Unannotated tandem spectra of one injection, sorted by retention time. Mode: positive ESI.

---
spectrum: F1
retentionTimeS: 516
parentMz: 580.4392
mz: [99.0791,102.0663,111.0722,113.0589,115.0746,117.0905,124.0798,131.0696,133.0853,134.0892,144.0761,146.0929,155.0986,157.1225,166.0896,168.1068,177.1121,188.1021,190.1199,199.1251,210.1171,221.1389]
y: [0.06,0.82,0.06,0.04,0.04,0.10,0.68,0.06,1.00,0.04,0.20,0.26,0.16,0.04,0.13,0.11,0.30,0.07,0.05,0.04,0.05,0.07]

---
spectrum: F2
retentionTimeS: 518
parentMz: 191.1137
mz: [103.0536,105.0694,106.0666,107.0482,107.0730,108.0803,110.0951,118.0640,121.0854,122.0589,122.0834,134.0961,135.0420,135.0908,150.0908,163.0861,164.0893,164.1064,165.1107,165.9862,176.1068,191.1152]
y: [0.14,1.00,0.07,0.10,0.05,0.08,0.04,0.04,0.04,0.05,0.05,0.07,0.07,0.06,0.07,0.32,0.08,0.30,0.07,0.05,0.09,0.13]

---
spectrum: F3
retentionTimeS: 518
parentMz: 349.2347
mz: [100.1107,101.1135,105.0678,118.0667,129.1015,130.0644,150.1296,156.0995,159.0908,199.1821,210.1480,213.1588,224.1618,227.1749,234.1838,236.1506,249.1960,290.7248,291.2278,326.2428,327.2495,340.2617]
y: [1.00,0.08,0.06,0.05,0.09,0.08,0.05,0.04,0.04,0.05,0.14,0.07,0.04,0.37,0.05,0.05,0.14,0.12,0.05,0.26,0.05,0.09]

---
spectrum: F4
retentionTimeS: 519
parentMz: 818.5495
mz: [102.0661,118.0676,124.0788,133.0854,142.0861,146.0932,177.1124,196.1331,217.1367,227.1751,245.1316,246.1349,358.2158,359.2185,360.2150,471.2993,472.3026,473.3007,584.3824,585.3859,586.3848,697.4661]
y: [0.03,0.09,0.03,0.07,0.05,0.02,0.04,0.21,0.16,0.04,0.21,0.02,1.00,0.20,0.04,0.53,0.15,0.03,0.19,0.06,0.02,0.05]

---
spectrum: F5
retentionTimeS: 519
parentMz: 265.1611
mz: [95.0854,100.1104,105.0327,105.0709,115.0540,116.0591,120.0794,123.1039,134.9584,143.0500,153.0694,163.0867,170.9550,191.0868,191.1169,196.0808,202.0782,203.0826,220.0794,220.1093,221.0959,263.1800]
y: [0.45,0.18,0.16,0.16,1.00,0.26,0.32,0.19,0.27,0.24,0.16,0.25,0.16,0.79,0.16,0.29,0.36,0.43,0.16,0.16,0.28,0.21]

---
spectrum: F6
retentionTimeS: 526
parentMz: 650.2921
mz: [116.0698,120.0799,130.0644,133.0851,159.0916,174.0909,202.0861,257.1283,263.1389,285.1233,302.1501,306.1602,317.1494,321.1596,322.1628,334.1550,349.1543,360.1707,388.1653,507.2378,535.2330,650.2956]
y: [0.62,0.60,0.17,0.16,1.00,0.11,0.21,0.13,0.32,0.41,0.28,0.12,0.35,0.56,0.11,0.12,0.40,0.22,0.35,0.12,0.22,0.14]

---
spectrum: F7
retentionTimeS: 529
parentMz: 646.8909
mz: [102.0664,116.0700,117.0901,120.0799,124.0800,133.0853,146.0933,155.0984,159.0917,168.1069,177.1119,221.1381,263.1394,285.1234,302.1498,317.1497,321.1600,334.1553,349.1548,388.1655,535.2336,622.3008]
y: [0.48,0.22,0.15,0.26,0.50,1.00,0.38,0.22,0.46,0.15,0.47,0.18,0.32,0.31,0.52,0.39,0.19,0.17,0.39,0.30,0.32,0.16]

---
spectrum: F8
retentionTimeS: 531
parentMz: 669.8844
mz: [102.0661,124.0798,129.1015,133.0852,146.0928,155.0987,172.1332,177.1122,182.1171,200.1281,239.1387,253.1541,257.1495,328.2230,329.1818,356.2179,357.2213,370.2337,469.3014,470.3044,570.3291,570.8295]
y: [0.25,0.34,0.31,0.60,0.22,0.14,0.14,0.33,0.13,0.23,0.32,0.20,0.14,0.45,0.11,1.00,0.18,0.26,0.67,0.17,0.21,0.12]

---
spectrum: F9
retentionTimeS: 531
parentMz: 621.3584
mz: [102.0664,117.0902,124.0798,129.1011,133.0853,144.0764,146.0932,155.0986,166.0901,168.1065,177.1122,188.1024,199.1246,200.1281,221.1390,232.1293,239.1390,328.2227,356.2178,357.2218,469.3013,521.8022]
y: [0.49,0.14,0.60,0.19,1.00,0.18,0.37,0.24,0.15,0.13,0.51,0.11,0.13,0.17,0.19,0.13,0.19,0.22,0.58,0.11,0.30,0.11]

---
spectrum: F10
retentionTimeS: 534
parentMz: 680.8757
mz: [102.0664,124.0799,129.1015,133.0853,146.0931,172.1331,177.1122,200.1281,239.1388,253.1544,257.1500,271.1650,328.2232,342.2386,343.1969,356.2175,357.2205,370.2334,469.3010,483.3171,581.3199,680.8782]
y: [0.36,0.48,0.37,0.84,0.33,0.27,0.45,0.36,0.33,0.50,0.20,0.27,0.37,0.36,0.27,0.97,0.21,1.00,0.53,0.65,0.39,0.89]

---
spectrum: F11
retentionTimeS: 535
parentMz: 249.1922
mz: [100.1103,103.0536,104.0578,105.0338,105.0683,108.0429,115.0522,116.0565,117.9584,120.0797,126.9705,129.1098,132.9020,137.0213,138.0766,155.0603,157.0684,163.0917,163.9525,191.0866,192.0894,206.0296]
y: [0.84,0.11,0.09,0.14,0.13,0.18,0.17,0.23,0.12,1.00,0.15,0.13,0.13,0.12,0.09,0.13,0.10,0.12,0.10,0.15,0.14,0.13]

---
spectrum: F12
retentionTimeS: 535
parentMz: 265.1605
mz: [95.0834,102.9531,103.0512,106.0633,115.0530,118.0623,120.0797,121.0981,130.0679,133.0938,152.0692,153.0994,177.9730,179.0781,191.0851,191.1197,192.0902,193.0996,202.0785,204.0901,219.0782,220.0813]
y: [0.13,0.09,0.16,0.21,1.00,0.09,0.15,0.11,0.09,0.11,0.27,0.11,0.09,0.10,0.56,0.12,0.13,0.19,0.13,0.15,0.11,0.15]

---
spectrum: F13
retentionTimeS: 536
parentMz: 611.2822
mz: [102.0664,116.0699,117.0900,120.0799,121.0832,124.0799,133.0853,146.0938,177.1126,202.0857,218.1177,263.1391,264.1422,267.1489,317.1497,321.1602,322.1631,349.1546,350.1576,496.2236,609.5188,611.2847]
y: [0.23,0.63,0.07,1.00,0.08,0.21,0.29,0.10,0.10,0.14,0.07,0.51,0.09,0.09,0.21,0.46,0.11,0.40,0.09,0.12,0.08,0.08]

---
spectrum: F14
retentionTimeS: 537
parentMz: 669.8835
mz: [102.0664,117.0904,124.0797,129.1015,133.0856,144.0761,146.0931,155.0987,159.0919,166.0902,168.1067,177.1125,200.1288,221.1385,239.1389,285.1234,302.1500,326.2444,328.2224,356.2184,368.1974,469.3013]
y: [0.49,0.29,0.57,0.32,1.00,0.16,0.33,0.27,0.32,0.24,0.16,0.62,0.22,0.26,0.23,0.24,0.32,0.17,0.35,0.94,0.34,0.57]

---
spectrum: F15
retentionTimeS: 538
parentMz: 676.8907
mz: [102.0663,117.0901,124.0798,129.1015,133.0853,144.0760,146.0929,155.0990,166.0897,177.1116,200.1280,221.1382,239.1388,257.1498,326.2433,328.2224,356.2180,357.2214,370.2335,469.3019,470.3053,577.3350]
y: [0.43,0.24,0.35,0.32,0.75,0.13,0.25,0.14,0.14,0.36,0.22,0.13,0.27,0.15,0.15,0.43,1.00,0.19,0.21,0.63,0.15,0.16]

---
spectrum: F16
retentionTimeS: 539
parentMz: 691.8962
mz: [99.0790,102.0664,117.0903,124.0797,133.0854,144.0765,146.0930,155.0983,166.0901,168.1067,177.1121,199.1248,210.1156,221.1395,253.1549,302.1496,356.2159,370.2339,388.1654,483.3178,687.8835,688.3837]
y: [0.20,0.46,0.39,0.48,1.00,0.17,0.35,0.19,0.19,0.17,0.60,0.18,0.17,0.18,0.16,0.15,0.18,0.30,0.15,0.16,0.20,0.18]

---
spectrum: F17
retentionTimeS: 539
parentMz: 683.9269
mz: [99.0794,102.0666,117.0900,124.0799,133.0855,144.0766,146.0934,155.0984,157.1220,166.0900,168.1070,177.1120,188.1028,199.1254,201.1242,221.1378,342.2395,343.1985,356.2180,370.2348,469.3023,483.3176]
y: [0.18,0.39,0.29,0.38,1.00,0.15,0.26,0.18,0.12,0.18,0.12,0.51,0.17,0.13,0.10,0.18,0.09,0.15,0.17,0.27,0.14,0.22]

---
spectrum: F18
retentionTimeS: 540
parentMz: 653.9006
mz: [99.0797,102.0662,115.0747,117.0900,124.0798,131.0692,133.0854,144.0762,146.0933,155.0982,157.1221,166.0904,168.1070,177.1122,188.1032,199.1256,210.1164,221.1380,243.1493,328.1865,342.2020,455.2860]
y: [0.14,0.42,0.08,0.19,0.54,0.08,1.00,0.19,0.32,0.16,0.14,0.17,0.12,0.47,0.17,0.10,0.08,0.17,0.08,0.09,0.09,0.08]

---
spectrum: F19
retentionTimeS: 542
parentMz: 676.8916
mz: [99.0791,102.0662,117.0900,124.0798,129.1017,133.0852,144.0764,146.0930,155.0984,157.1222,166.0898,168.1066,177.1122,200.1280,221.1383,239.1390,328.2230,356.2175,357.2209,469.3019,470.3048,577.3351]
y: [0.17,0.46,0.21,0.52,0.28,0.97,0.20,0.30,0.20,0.14,0.20,0.18,0.54,0.20,0.22,0.21,0.40,1.00,0.19,0.59,0.16,0.21]

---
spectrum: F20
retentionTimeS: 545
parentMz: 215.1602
mz: [98.0585,115.0529,116.0565,121.0870,127.0327,128.0626,134.9553,143.0858,145.0565,146.0595,146.0927,154.0709,155.0611,165.0756,166.0926,170.0968,172.0449,189.0685,190.0774,191.0855,192.1011,209.0964]
y: [0.16,0.43,0.17,0.21,0.18,0.23,0.21,0.16,0.19,0.29,0.14,0.20,0.17,0.18,0.27,0.26,0.16,0.19,0.20,1.00,0.21,0.16]

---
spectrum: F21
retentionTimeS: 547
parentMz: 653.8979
mz: [102.0662,117.0899,124.0796,133.0853,143.1173,144.1006,146.0932,155.0985,172.0965,177.1118,211.1075,221.1387,314.2076,328.1861,328.2227,329.1820,342.2023,343.2046,356.2173,455.2859,456.2891,568.3599]
y: [0.37,0.18,0.49,0.76,0.25,0.14,0.28,0.17,0.18,0.41,0.22,0.17,0.42,0.14,0.15,0.17,1.00,0.21,0.32,0.77,0.19,0.20]

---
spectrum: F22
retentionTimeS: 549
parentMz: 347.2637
mz: [100.1103,107.0483,108.0502,129.1016,147.0445,283.7148,284.2174,297.1463,306.1476,315.1556,319.6559,326.2452,328.6590,329.1612,329.6579,330.1603,330.6570,330.6929,337.6635,338.1642,338.6632,339.6644]
y: [0.37,1.00,0.26,0.18,0.23,0.18,0.19,0.18,0.65,0.20,0.23,0.41,0.78,0.23,0.61,0.23,0.33,0.18,0.92,0.34,0.54,0.25]

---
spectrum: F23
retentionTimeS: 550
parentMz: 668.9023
mz: [102.0664,117.0900,124.0802,133.0854,144.0770,146.0935,155.0983,166.0896,168.1070,175.1330,177.1117,221.1375,225.1226,239.1389,243.1502,265.1639,326.2448,328.2230,342.2070,356.2174,455.2869,469.3014]
y: [0.65,0.38,0.60,1.00,0.18,0.31,0.16,0.16,0.23,0.15,0.49,0.18,0.10,0.11,0.10,0.10,0.14,0.24,0.10,0.33,0.15,0.23]

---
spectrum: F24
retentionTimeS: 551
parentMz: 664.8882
mz: [99.0792,102.0660,117.0900,124.0803,131.0699,133.0856,144.0763,146.0932,155.0981,166.0899,168.1074,175.1334,177.1122,188.1031,199.1255,210.1158,221.1386,265.1655,328.2242,342.2035,356.2188,664.8928]
y: [0.09,0.47,0.44,0.45,0.09,1.00,0.14,0.37,0.16,0.19,0.16,0.09,0.51,0.11,0.09,0.09,0.18,0.08,0.13,0.09,0.19,0.08]

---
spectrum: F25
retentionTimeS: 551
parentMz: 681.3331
mz: [102.0663,129.1015,133.0855,143.0811,143.1175,182.1174,186.1491,187.1079,196.1330,214.1438,253.1549,254.1568,258.1454,271.1654,324.2281,329.1818,342.2394,343.2414,370.2340,371.2366,460.2221,483.3174]
y: [0.15,0.55,0.24,0.13,0.18,0.16,0.23,0.40,0.41,0.30,0.88,0.15,0.14,0.28,0.13,0.31,0.51,0.16,1.00,0.31,0.16,0.30]

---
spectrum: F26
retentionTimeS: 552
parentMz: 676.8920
mz: [124.0794,129.1016,133.0850,143.1172,186.1486,187.1076,214.1437,253.1547,271.1653,329.1817,342.2384,343.2412,370.2334,371.2366,460.2218,483.3170,484.3199,570.3287,570.8293,577.3358,596.4008,676.8967]
y: [0.07,0.14,0.13,0.08,0.07,0.07,0.14,0.43,0.23,0.09,0.36,0.08,1.00,0.19,0.09,0.56,0.14,0.13,0.08,0.08,0.07,0.09]

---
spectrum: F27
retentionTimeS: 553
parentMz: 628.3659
mz: [99.0794,102.0662,117.0901,124.0798,133.0853,144.0764,146.0931,155.0986,166.0903,168.1070,177.1118,188.1030,199.1254,221.1384,232.1286,253.1546,271.1642,342.2381,370.2336,483.3171,624.3720,625.3752]
y: [0.12,0.47,0.23,0.56,1.00,0.15,0.29,0.24,0.10,0.13,0.45,0.15,0.13,0.19,0.10,0.15,0.11,0.10,0.29,0.13,0.58,0.33]

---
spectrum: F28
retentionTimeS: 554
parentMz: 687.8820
mz: [99.0794,102.0664,117.0903,124.0799,133.0853,144.0766,146.0932,155.0985,157.1224,166.0896,168.1067,177.1121,221.1384,253.1544,271.1655,342.2381,370.2336,371.2367,384.2486,483.3177,497.3328,687.8858]
y: [0.17,0.41,0.18,0.46,1.00,0.15,0.30,0.19,0.13,0.13,0.14,0.44,0.19,0.36,0.23,0.16,0.52,0.14,0.17,0.22,0.12,0.37]

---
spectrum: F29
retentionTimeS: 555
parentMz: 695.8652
mz: [99.0795,102.0663,115.0742,117.0902,124.0799,131.0696,133.0853,144.0761,146.0931,155.0988,157.1222,166.0899,168.1068,177.1122,188.1024,190.1199,199.1244,221.1385,265.1646,267.1697,384.2504,695.8702]
y: [0.15,0.37,0.08,0.17,0.46,0.07,1.00,0.14,0.31,0.20,0.14,0.14,0.15,0.44,0.11,0.08,0.13,0.20,0.09,0.08,0.10,0.66]

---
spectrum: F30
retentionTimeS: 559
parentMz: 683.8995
mz: [102.0662,117.0899,124.0799,129.1019,133.0854,144.0765,146.0932,155.0985,166.0901,168.1067,177.1122,188.1033,214.1439,221.1381,253.1549,271.1655,342.2385,370.2336,371.2374,483.3170,484.3206,577.3361]
y: [0.39,0.30,0.44,0.21,0.95,0.16,0.31,0.18,0.19,0.14,0.50,0.16,0.19,0.19,0.36,0.18,0.37,1.00,0.20,0.58,0.14,0.20]

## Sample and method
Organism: Photorhabdus or Xenorhabdus
Mass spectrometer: impact
Preparation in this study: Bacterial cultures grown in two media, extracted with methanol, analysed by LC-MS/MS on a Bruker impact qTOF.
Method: Bruker impact qTOF LC-MS/MS
Extract: methanol
Material: bacterial culture extract
Dataset: PhotoXeno Thai screen
MassIVE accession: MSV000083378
